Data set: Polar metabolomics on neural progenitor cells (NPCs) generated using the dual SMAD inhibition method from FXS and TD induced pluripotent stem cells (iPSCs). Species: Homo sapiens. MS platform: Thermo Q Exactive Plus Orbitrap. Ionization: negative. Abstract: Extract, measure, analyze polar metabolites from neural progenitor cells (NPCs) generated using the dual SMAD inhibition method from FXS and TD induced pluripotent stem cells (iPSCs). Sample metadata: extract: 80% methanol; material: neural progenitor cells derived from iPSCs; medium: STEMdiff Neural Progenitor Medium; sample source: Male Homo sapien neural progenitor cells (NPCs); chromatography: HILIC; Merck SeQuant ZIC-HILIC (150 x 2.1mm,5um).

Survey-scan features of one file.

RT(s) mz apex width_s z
280 217.073 4.7e5 37 -
280 213.078 4.7e5 40 -
280 224.094 4.6e5 35 -
280 197.082 4.6e5 23 -
280 215.093 4.5e5 24 -
280 244.084 4.5e5 17 -
280 190.061 4.5e5 36 -
280 220.083 4.4e5 6 -
280 267.100 4.1e5 36 -
280 227.068 4.0e5 9 -
280 174.041 4.0e5 47 -
280 207.088 4.0e5 61 -
280 219.088 3.9e5 36 -
280 197.057 3.8e5 7 -
280 264.100 3.7e5 17 -
280 246.099 3.7e5 34 -
280 215.057 3.7e5 36 -
280 216.052 3.7e5 34 -
280 282.111 3.7e5 27 -
280 192.077 3.6e5 34 -
280 187.098 3.6e5 43 -
280 155.045 3.6e5 64 -
280 180.040 3.5e5 62 -
280 152.082 3.5e5 51 -
280 139.014 3.5e5 36 -
280 215.068 3.3e5 61 -
280 249.089 3.3e5 24 -
280 238.084 3.2e5 22 -
280 257.079 3.2e5 17 -
280 119.048 3.2e5 36 -
280 222.078 3.2e5 30 -
280 240.100 3.1e5 34 -
280 231.100 3.1e5 28 -
280 194.056 3.1e5 52 -
280 258.100 3.1e5 11 -
280 259.095 3.0e5 11 -
280 253.121 3.0e5 20 -
280 153.066 2.9e5 62 -
280 254.105 2.9e5 18 -
280 204.052 2.9e5 9 -
